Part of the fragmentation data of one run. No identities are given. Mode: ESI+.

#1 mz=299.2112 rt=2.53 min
282.2666 34
281.1879 122
268.3036 128
267.1709 197
256.2145 175
253.0865 35
246.1190 33
238.1566 62
217.1979 31
199.0965 47
198.1288 999
184.2077 73
155.0319 68
137.1040 47

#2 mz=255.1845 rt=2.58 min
237.2122 999
223.0084 86
187.0757 955
185.8350 163
181.1194 165
173.1829 551
169.0069 70
163.1743 86
155.1277 224
153.1194 141
123.1592 159
116.9962 27

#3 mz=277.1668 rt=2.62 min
263.3018 168
259.1210 894
245.1648 999
233.0762 189
217.0760 226
215.1230 329
203.1519 583
191.1890 285
181.0941 546
179.0228 268
162.9901 169
161.1703 119
151.0890 120
125.0602 191

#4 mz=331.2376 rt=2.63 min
270.2823 28
256.2523 106
199.1439 177
187.1415 93
185.1174 999
110.1368 20

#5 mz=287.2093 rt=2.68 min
270.1952 37
269.2865 43
259.2392 28
255.1779 999
241.1019 44
229.1302 92
226.2285 505
177.0959 32
172.1804 31
159.1881 31

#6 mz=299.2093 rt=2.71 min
282.2672 49
281.1734 96
268.2491 41
267.2370 101
255.9263 37
255.0114 32
253.1795 25
238.9913 49
228.2465 33
217.0505 30
199.2095 24
198.1080 999
184.1689 29
155.1040 107

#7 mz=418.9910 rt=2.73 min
411.2755 22
318.0963 23
269.0001 98
254.9847 91
186.9965 999
174.9410 21
172.9808 231
104.9929 755
100.1318 20
90.9769 38

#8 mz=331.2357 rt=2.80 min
313.1886 23
270.2277 27
256.1716 124
199.0668 231
187.0728 84
185.0701 999
110.0774 25

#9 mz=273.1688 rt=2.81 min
256.2614 140
255.2295 474
232.0297 48
228.2408 87
223.1463 210
212.2645 999
205.0623 150
185.1802 294
173.1013 135
161.1267 158
141.0396 249
140.1537 50
119.0879 58

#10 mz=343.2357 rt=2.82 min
283.3499 32
282.2397 547
201.1758 999
199.1255 106
197.0764 22
116.0083 49

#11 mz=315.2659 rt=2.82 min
315.2655 181
254.2128 999
254.1913 20
254.1794 22

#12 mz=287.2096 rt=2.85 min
287.2095 999
255.1821 93
218.1838 24
204.9120 19
189.7884 21
177.0685 103
155.1182 57

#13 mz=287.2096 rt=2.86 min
269.2238 503
255.2795 918
251.2660 152
231.0010 187
229.2393 180
227.2654 191
226.1986 999
213.0593 268
203.0157 64
196.9580 103
187.2247 111
177.1971 81
172.1094 242
153.1802 67

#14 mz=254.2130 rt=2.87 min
237.3264 185
236.3030 999
222.3321 59
208.2483 189
195.2648 260
187.2843 121
184.2533 143
178.2372 59
176.2305 75
154.2658 101
153.2199 63
129.1210 61
124.1968 103
103.3347 68

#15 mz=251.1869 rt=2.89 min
227.9258 60
169.9260 44
128.9543 999
127.9231 44
117.0917 132

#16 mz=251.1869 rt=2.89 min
233.2787 270
222.2688 31
209.1398 29
193.2348 205
178.1726 48
176.9961 58
175.1233 444
151.1904 23
143.1112 25
125.1687 21
117.1543 999

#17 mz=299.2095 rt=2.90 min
282.3279 143
281.2975 344
268.2648 480
256.1960 233
243.0654 67
242.2400 87
241.0152 183
229.1828 80
225.2270 160
199.1007 105
198.2475 999
184.2381 215
111.1509 50
84.0033 51

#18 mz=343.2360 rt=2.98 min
282.2666 153
201.1505 999
199.1436 126
116.0776 31

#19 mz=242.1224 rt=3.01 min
225.1978 153
224.2384 999
223.0527 132
207.2371 172
206.2407 41
199.8591 66
197.2317 79
184.1589 200
182.1730 23
142.1625 76
139.0835 233

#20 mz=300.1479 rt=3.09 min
282.2279 554
269.1360 146
268.2906 999
265.2670 68
258.2748 78
254.2543 505
238.0885 80
210.1658 148
185.2056 135
127.0469 58
122.0472 94
102.1104 54
83.0964 131
81.0390 234

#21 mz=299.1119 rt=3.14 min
282.1849 815
281.3509 999
271.2507 257
263.3161 809
253.2997 387
239.2720 704
217.2492 243
215.2163 348
207.2170 138
199.1548 172
189.1942 220
182.8410 128
133.0961 150
110.1012 293

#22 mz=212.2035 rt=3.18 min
194.1006 489
179.1277 475
178.1461 999
175.1395 146
149.1587 192
140.1232 147
136.0261 423
126.1377 349

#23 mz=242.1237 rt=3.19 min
225.1681 999
224.2451 350
223.0580 160
186.1632 83
185.1415 33
182.1108 224
174.1708 72
161.0096 107
150.1626 106
142.0687 59
123.1001 72
113.0389 134
82.9600 47

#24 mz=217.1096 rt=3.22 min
199.1557 347
173.1054 538
161.2101 40
159.0391 39
157.1221 116
155.0305 999
147.1215 28
143.1728 41
111.0805 76

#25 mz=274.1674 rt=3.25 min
256.9944 95
256.2319 121
213.1602 87
212.0988 68
201.2098 55
186.1620 33
172.0368 999
157.1813 73
145.1360 36
142.1475 54
131.0081 165
115.9895 87
60.9775 73
60.0383 28

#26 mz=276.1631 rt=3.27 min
259.2014 455
255.9483 142
234.9792 85
234.2153 369
218.1238 999
190.9874 32
172.2198 66
161.1828 84
144.0698 44
142.9651 89
116.0462 107

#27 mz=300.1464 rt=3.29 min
283.2960 999
282.2236 471
269.2768 212
268.2917 226
264.2867 234
254.3120 120
243.0325 122
239.2567 118
232.2268 219
227.0614 236
217.9972 89
130.1622 108
126.0283 78
113.1427 112

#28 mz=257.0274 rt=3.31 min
257.0259 130
248.9665 63
230.0148 999
213.1194 49
202.8275 52
201.1432 48
172.9566 704
142.1605 167
119.9584 49

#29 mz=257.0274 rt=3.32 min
239.1782 133
238.2295 178
229.9973 999
228.2246 20
142.1055 25

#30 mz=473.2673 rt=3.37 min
456.3365 999
455.4563 162
430.9708 91
428.3178 63
427.2821 119
417.1603 77
415.3216 124
412.9337 191
388.9883 57
372.0170 108
357.1819 67
285.3441 113
281.1454 94
102.0915 56

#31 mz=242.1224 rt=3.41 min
242.1219 999
207.1401 18
206.7805 19
179.9295 14
179.1755 17
161.9571 18
144.0601 14

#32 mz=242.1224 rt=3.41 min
225.2017 613
224.1873 999
207.2486 88
196.9373 81
186.0855 98
182.1420 336
167.1755 95
162.1888 92
156.9827 56
142.0825 36
125.0165 63
60.0610 57

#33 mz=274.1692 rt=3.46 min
257.1768 999
229.2748 47
228.2028 32
213.2219 306
212.2415 210
211.1075 131
196.1558 202
185.2213 147
151.1433 95
149.0361 72
140.8886 65
130.0285 37

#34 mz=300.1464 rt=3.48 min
290.8311 146
283.2400 999
282.2586 631
268.3126 173
265.2038 119
259.2803 71
254.2758 516
241.1013 174
238.2572 84
228.2505 202
198.1280 86
194.1418 98
183.1707 95
90.0853 112

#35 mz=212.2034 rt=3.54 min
195.1816 999
194.2480 658
180.0692 30
179.1321 760
154.1758 360
152.1665 519
140.1132 424
136.1768 315
128.0670 255
84.0829 47

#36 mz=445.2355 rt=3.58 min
436.7545 251
429.2209 999
428.4767 346
427.4039 209
414.2551 111
411.4500 90
401.3538 104
385.2125 208
363.0781 308
360.2589 92
341.0826 178
333.0308 89
325.2849 99
240.9703 168

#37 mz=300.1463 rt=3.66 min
283.2268 999
282.2822 391
281.1992 34
272.3105 90
270.0295 80
268.3301 400
258.2405 24
254.2766 193
243.2635 77
240.2204 172
238.8186 143
212.2215 146
195.1972 87
102.0690 58

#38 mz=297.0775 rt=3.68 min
297.0774 93
279.2319 23
236.2022 719
100.0762 999

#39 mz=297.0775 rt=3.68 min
279.1893 124
252.1960 44
236.1852 999
100.1303 464

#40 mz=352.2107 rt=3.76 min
334.3852 999
324.2978 187
317.1722 203
311.1786 164
298.2860 189
293.1853 120
279.2965 279
265.1011 224
254.3087 135
236.2760 133
234.1026 169
218.2130 219
171.1411 187
155.0868 115

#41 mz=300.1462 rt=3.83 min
283.2363 392
282.2769 999
281.2051 131
273.3336 57
268.3339 473
241.0212 85
235.0834 41
225.2433 68
213.1710 66
210.2474 60
209.2452 95
170.1875 122
128.9733 39
101.0482 101

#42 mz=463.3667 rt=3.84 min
446.2959 889
445.2556 398
435.0322 130
434.1809 296
422.5131 120
404.9412 188
403.2204 809
402.2700 133
381.0011 472
376.3770 999
362.9499 198
359.1496 176
321.2202 187
251.1234 123

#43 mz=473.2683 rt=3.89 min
456.3970 322
455.1817 840
437.4395 205
416.3613 171
415.4428 999
413.1427 522
412.3242 170
408.8742 548
388.0083 260
375.2397 217
374.2399 286
338.2419 190
251.2061 172
241.0011 156

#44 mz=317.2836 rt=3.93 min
317.2813 354
256.2285 999

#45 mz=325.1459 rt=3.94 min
308.1852 98
307.2021 552
290.1920 38
289.3015 98
275.0284 50
267.2412 77
265.1455 161
263.1866 190
255.1980 76
209.1027 53
155.1722 130
151.1891 45
142.9232 999
84.0108 77

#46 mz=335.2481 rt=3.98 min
335.2476 256
299.2708 39
274.1950 999
238.2181 795

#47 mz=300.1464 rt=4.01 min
300.1461 999
268.2644 18
239.2210 16
238.2177 12
143.8312 7
126.9237 8
111.9869 8

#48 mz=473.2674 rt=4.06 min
456.2098 351
455.3907 999
438.1449 225
422.7086 431
415.0602 610
412.6830 403
397.2478 358
391.1225 378
388.0220 256
387.1602 261
357.2120 765
283.1345 455
255.1544 619
155.0311 257

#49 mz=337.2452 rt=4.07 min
301.2881 22
299.1985 242
279.1157 25
276.1530 999
238.1857 130

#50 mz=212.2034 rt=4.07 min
195.2415 999
179.1661 191
142.0763 86
138.1747 68

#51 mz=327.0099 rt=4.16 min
297.8501 34
285.2310 70
253.2318 262
251.0154 999
250.2617 57
245.2095 73
227.2684 85
217.2655 50
175.1114 90
143.0453 328
141.1719 48
133.1429 92
105.0432 51
99.1145 38

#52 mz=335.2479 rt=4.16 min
335.2475 230
299.2708 92
274.1948 897
238.2179 999

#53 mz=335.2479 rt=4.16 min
299.2393 278
274.2080 999
238.2396 113

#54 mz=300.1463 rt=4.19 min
300.1461 999
268.2664 20
265.2878 10
244.7395 10
239.2219 22
238.2197 22
234.9899 10
198.9628 11
130.9479 12
126.1117 10
103.8661 10

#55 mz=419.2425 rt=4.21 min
402.2299 482
401.1931 780
361.3593 408
355.2342 264
293.1837 999
292.2043 182
275.1295 723
271.2844 162
265.2851 276
258.2379 206
247.2222 172
164.9865 183
127.1101 278
71.0978 172

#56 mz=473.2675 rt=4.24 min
456.2616 999
455.3513 357
453.4341 292
437.4869 376
415.2348 778
410.9406 188
391.1683 658
357.1840 667
333.0580 259
317.3944 265
307.1373 168
260.1789 173
240.9176 371
200.1707 219

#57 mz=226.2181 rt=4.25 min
209.2447 82
208.1212 999
193.2203 556
184.2086 110
180.1857 104
166.1660 279
154.0760 151
150.1886 515
136.1421 171
128.0755 122
122.1249 170
100.1170 96
71.0887 25

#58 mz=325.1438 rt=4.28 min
307.1912 999
279.2038 186
253.2969 79
251.1600 325
237.1487 183
233.1922 285
224.2780 103
193.0788 104
187.0254 87
165.1861 130
149.0733 67
142.9800 667
139.1633 97
119.0139 78

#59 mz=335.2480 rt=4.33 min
335.2481 222
299.2716 79
274.1949 999
238.2180 671

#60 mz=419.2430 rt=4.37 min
410.8086 490
402.2211 999
401.3418 919
387.2172 212
378.2424 395
337.0327 209
336.3683 229
293.2260 405
280.8948 271
275.1663 461
274.2857 304
236.8412 162
209.1396 214
127.1690 480

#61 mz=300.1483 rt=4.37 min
300.1463 999
282.2812 9
268.2656 16
239.2198 21
239.1706 7
231.8561 14
220.9188 8
174.0296 8
152.8888 9
125.9116 13
112.9672 9
103.1069 11
100.0105 15
94.9709 7

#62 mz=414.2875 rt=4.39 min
397.3247 999
396.3546 430
379.3041 25
370.0128 57
357.1734 74
353.2533 45
327.3209 102
302.2164 77
281.0996 70
247.0811 41
219.0098 35
201.0922 75
189.1391 23
98.9286 68

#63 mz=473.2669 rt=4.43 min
456.3916 999
455.4818 328
454.4426 260
415.2333 186
413.2185 220
405.0212 93
361.1531 423
357.2158 92
329.0424 223
322.9691 142
315.2704 132
244.9081 118
242.9188 137
217.0602 87

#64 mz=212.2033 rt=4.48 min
195.2239 379
194.1428 253
180.2025 180
179.0784 640
152.1680 762
141.0326 150
136.1563 999
123.0712 110
88.1037 65

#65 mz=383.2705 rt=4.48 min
365.3601 358
351.2937 96
350.4247 107
325.1192 970
324.1188 120
323.1451 200
319.3712 104
309.3100 136
295.2517 154
263.2281 81
235.1947 116
217.9214 74
213.1209 81
117.0436 999

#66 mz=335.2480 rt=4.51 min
335.2483 122
299.2715 55
274.1948 999
238.2180 326

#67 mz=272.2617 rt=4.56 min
255.2081 999
254.2406 368
245.1342 272
244.1994 263
212.2027 35
209.0737 33
190.9568 84
176.9833 64
147.1118 83
129.0446 99
117.1084 47

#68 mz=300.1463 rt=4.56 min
283.3235 74
282.2711 137
281.3399 33
272.2634 24
269.3295 20
268.3241 93
240.1848 47
239.2487 999
238.2131 413

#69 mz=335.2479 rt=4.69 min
335.2478 138
299.2733 41
274.1947 999
238.2179 220

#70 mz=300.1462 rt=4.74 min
300.1461 999
271.8826 9
268.2647 14
263.2407 8
239.2483 29
239.2236 19
238.2186 13
169.2009 8
126.9409 7
100.0764 12

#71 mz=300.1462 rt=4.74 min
283.1683 397
282.2406 514
281.2157 125
271.3034 88
269.2294 98
268.2860 578
258.0804 99
242.0974 79
240.1868 119
239.2312 603
238.1660 999
124.9803 76
116.0760 92
100.1107 180

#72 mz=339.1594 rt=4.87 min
339.1594 999
323.9930 20
275.0664 18
274.9751 17
265.2543 33
256.9659 25
247.2440 29
242.0861 15
142.9394 608
108.9381 18
97.1017 25

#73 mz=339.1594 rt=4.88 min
321.3465 761
297.2444 120
293.1545 96
281.2390 128
279.1728 102
267.2925 144
265.2392 999
253.3046 137
247.2559 347
149.1624 172
142.8341 733
135.1554 88
121.1321 91
84.0506 93

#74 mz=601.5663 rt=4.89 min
584.3898 932
583.5664 238
557.6733 141
542.2527 132
541.2633 157
518.9348 302
517.0645 317
472.3660 126
467.3384 132
420.3859 320
358.8929 164
357.3043 168
324.8388 150
301.2737 999

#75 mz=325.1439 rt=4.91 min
325.1437 683
264.2337 483
142.9393 999

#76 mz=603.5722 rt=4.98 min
586.4933 288
585.4002 492
559.4042 308
545.2751 423
543.2359 265
522.0730 292
521.0251 417
465.2869 284
318.7150 274
302.2851 999
301.2787 863
265.2865 556
247.2774 282
241.2411 274

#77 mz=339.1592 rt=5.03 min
339.1594 999
295.8163 11
279.8018 12
278.1900 30
265.2540 15
256.9654 12
241.8882 13
232.1830 11
225.0576 13
142.9393 518
97.1016 12

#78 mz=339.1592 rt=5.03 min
322.3062 118
321.3374 661
307.3790 63
303.3593 57
278.1567 999
265.2336 835
262.9905 51
240.1903 49
219.1342 48
195.1575 113
149.1566 53
142.8644 662
121.1571 70
97.0771 91

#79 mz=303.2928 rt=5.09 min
303.2911 183
242.2401 999
241.2373 316
240.2337 170

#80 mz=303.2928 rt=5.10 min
242.2273 858
241.2542 999
240.2707 243

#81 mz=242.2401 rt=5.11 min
224.2849 837
206.1130 83
185.2188 153
184.1676 999
181.2086 39
156.1116 75
110.1369 103
106.0955 142
98.0263 146

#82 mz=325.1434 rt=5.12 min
308.2815 29
307.2707 280
293.2236 60
289.2585 31
282.3295 32
265.3274 31
264.2498 331
263.2237 999
262.2099 198
251.2265 46
245.2044 44
142.8641 862
122.1636 36
121.1560 58

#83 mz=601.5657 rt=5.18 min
584.4078 158
583.4805 36
575.1843 24
527.6310 22
525.5380 25
475.5698 28
459.8938 25
414.4578 23
393.2621 29
344.9492 20
302.0397 34
301.2336 999
240.2752 149
181.1823 29

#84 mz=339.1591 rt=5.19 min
339.1592 958
265.2522 30
142.9393 999
97.1010 33

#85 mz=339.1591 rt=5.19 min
322.2349 97
321.3619 473
311.1022 62
307.2635 50
278.2872 129
277.1313 104
247.3135 207
239.2934 46
171.1613 45
145.0849 53
142.9073 999
135.1085 148
95.1216 114
85.0762 81

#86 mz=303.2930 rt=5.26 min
303.2915 442
242.2399 999
242.2044 21
241.2368 306
240.2335 163
220.9720 38

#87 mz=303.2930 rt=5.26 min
242.2183 999
241.2440 286
240.2134 128

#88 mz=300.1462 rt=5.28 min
300.1465 999
270.0831 7
224.9738 8
209.8749 11
192.0541 10
117.9523 8
103.0945 8
90.0869 8
90.0556 8

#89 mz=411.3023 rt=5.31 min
394.1009 86
393.2413 220
369.1829 83
353.2631 206
351.3225 43
328.9704 95
308.3487 166
294.1815 42
291.3163 44
283.2573 79
271.2212 79
265.0831 57
165.0528 86
117.1272 999

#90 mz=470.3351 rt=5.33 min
453.1807 999
426.5137 43
391.2344 46
379.1558 27
348.1568 27
341.1319 358
245.1376 131
240.1897 32
235.1439 121
221.1415 42
201.1663 197
191.1618 37
147.0146 37
103.0514 97

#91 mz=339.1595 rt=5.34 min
339.1599 971
142.9395 999
97.1017 23

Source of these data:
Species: Homo sapiens
Acquired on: LTQ Orbitrap Velos
Preparation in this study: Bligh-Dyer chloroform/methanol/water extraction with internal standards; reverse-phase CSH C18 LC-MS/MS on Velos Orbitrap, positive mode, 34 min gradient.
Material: cells
Strain: HEK293T
Treatment: viral protein NSP11 plasmid
Time: 48 h
Study: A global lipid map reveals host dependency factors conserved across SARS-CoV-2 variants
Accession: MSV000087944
